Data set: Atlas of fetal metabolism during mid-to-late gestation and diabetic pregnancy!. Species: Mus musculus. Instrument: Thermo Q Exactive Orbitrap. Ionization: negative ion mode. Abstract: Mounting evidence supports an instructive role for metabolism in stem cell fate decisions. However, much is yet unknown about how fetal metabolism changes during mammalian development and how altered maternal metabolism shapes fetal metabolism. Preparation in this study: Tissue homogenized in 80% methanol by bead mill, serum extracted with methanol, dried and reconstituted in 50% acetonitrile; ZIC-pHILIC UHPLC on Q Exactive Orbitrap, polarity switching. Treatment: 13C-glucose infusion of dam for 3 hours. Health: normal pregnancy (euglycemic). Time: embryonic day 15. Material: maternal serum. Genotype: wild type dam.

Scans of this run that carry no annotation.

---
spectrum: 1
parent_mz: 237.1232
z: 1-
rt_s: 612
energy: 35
mass: [237.123,218.910,200.898,193.133,180.062,166.053,120.011,116.005,78.957,63.911]
I: [100,8,4,16,2,13,3,4,13,2]

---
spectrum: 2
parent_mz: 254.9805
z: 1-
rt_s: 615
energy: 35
mass: [254.981,175.023,115.002,112.986,96.959,87.007,71.012]
I: [3,100,26,2,3,4,6]

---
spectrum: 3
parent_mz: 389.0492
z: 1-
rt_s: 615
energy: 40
mass: [273.071,159.112,157.097,96.958,88.039]
I: [2,4,2,100,2]

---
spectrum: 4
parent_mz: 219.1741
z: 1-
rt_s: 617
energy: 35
mass: [219.174,98.962,98.954,96.958]
I: [100,2,9,12]

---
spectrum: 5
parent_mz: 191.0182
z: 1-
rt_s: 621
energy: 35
mass: [191.018,139.937,129.018,112.011,111.007,87.007,86.031,85.028,57.033,56.926]
I: [5,5,8,8,100,62,5,32,4,4]

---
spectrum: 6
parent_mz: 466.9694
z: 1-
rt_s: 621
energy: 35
mass: [369.003,297.083,281.022,251.014,225.035,183.973,174.936,156.926,114.950,96.959]
I: [100,14,20,57,24,16,20,15,25,43]

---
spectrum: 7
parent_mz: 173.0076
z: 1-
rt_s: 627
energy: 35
mass: [129.018,111.007,86.031,85.028]
I: [14,8,9,100]

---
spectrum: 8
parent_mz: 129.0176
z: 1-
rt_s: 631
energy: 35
mass: [129.017,86.031,85.028,68.994,58.992]
I: [7,14,100,10,12]

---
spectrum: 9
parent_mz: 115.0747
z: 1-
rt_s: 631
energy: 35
mass: [115.075,83.925,71.049,71.012,68.994,59.012]
I: [46,5,12,100,14,6]

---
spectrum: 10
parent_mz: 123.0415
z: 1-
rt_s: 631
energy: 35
mass: [96.958,74.413,62.321,52.484]
I: [100,80,52,59]

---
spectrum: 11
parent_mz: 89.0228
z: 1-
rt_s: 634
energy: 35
mass: [89.023,87.007,74.989,73.010,71.012,60.991]
I: [100,2,1,3,2,2]

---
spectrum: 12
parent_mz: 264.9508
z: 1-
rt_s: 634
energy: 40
mass: [176.934,166.973,136.963,96.958,80.940,78.957]
I: [30,100,20,23,13,92]

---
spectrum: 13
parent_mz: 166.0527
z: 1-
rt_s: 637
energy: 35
mass: [166.053,122.966,122.031,80.964,79.956,68.994]
I: [100,1,2,3,37,16]

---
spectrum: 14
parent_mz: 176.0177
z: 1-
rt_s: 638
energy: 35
mass: [132.028,131.024,114.017,113.014,88.038,87.035,86.031,78.957]
I: [16,6,13,9,64,100,18,6]

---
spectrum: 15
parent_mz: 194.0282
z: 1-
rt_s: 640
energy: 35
mass: [194.028,115.021,114.017,113.014,96.958,90.017,89.014,88.038,88.010,87.035]
I: [10,6,100,56,9,12,33,16,25,28]

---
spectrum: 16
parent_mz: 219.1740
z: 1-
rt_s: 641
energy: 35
mass: [219.174,113.014,96.958]
I: [100,1,1]

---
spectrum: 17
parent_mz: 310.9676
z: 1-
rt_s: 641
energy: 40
mass: [191.018,173.008,129.018,111.007,96.958,87.007,85.028]
I: [22,4,8,100,2,28,18]

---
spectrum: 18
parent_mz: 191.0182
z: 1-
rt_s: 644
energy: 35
mass: [191.018,129.018,112.010,111.007,88.010,87.007,86.031,85.028,57.033]
I: [7,6,13,100,4,48,4,30,3]

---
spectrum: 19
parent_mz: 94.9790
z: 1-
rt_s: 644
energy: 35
mass: [94.979,76.968]
I: [62,100]

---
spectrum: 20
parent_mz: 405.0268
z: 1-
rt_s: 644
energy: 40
mass: [191.018,173.008,129.018,111.007,87.007,85.028]
I: [29,3,7,100,25,16]

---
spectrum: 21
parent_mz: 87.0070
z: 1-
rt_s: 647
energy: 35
mass: [87.007,85.003,68.489,66.727,57.867,50.596]
I: [100,6,6,5,6,5]

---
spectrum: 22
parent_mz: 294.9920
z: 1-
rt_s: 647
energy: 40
mass: [199.004,155.014,154.997,138.985,136.986,129.018,112.011,111.007,85.028,67.017]
I: [6,3,10,3,4,3,5,100,3,2]

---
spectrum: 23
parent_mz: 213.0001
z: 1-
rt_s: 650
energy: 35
mass: [170.990,152.979,151.000,127.000,99.005,87.007,86.968]
I: [3,3,11,24,4,100,25]

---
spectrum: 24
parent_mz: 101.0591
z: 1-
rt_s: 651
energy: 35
mass: [101.059,99.041,60.992,57.033,56.994]
I: [100,5,59,8,88]

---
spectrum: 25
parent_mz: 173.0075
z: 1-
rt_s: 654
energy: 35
mass: [154.958,154.946,129.018,112.011,111.007,85.028,57.033]
I: [7,20,2,11,100,17,3]

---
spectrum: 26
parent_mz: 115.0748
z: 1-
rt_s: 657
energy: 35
mass: [115.075,71.049,71.012,68.994,58.899,52.899]
I: [42,22,100,7,4,4]

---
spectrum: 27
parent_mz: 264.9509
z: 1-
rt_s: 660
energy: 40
mass: [176.934,166.973,158.924,148.963,136.963,122.984,97.924,96.968,78.957]
I: [17,100,10,10,15,15,5,9,74]

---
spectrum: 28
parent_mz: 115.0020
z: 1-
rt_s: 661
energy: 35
mass: [115.002,84.051,72.016,71.049,71.012,68.994,59.012]
I: [9,6,6,18,100,9,6]

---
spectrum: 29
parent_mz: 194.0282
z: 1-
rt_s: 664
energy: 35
mass: [194.028,115.020,114.017,113.014,96.968,90.017,89.014,88.038,88.011,87.035]
I: [9,9,100,53,26,10,28,17,20,28]

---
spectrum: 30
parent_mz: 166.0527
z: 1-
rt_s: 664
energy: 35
mass: [166.053,140.976,122.966,122.031,80.964,79.956,68.994,60.991]
I: [100,2,5,1,3,36,14,1]
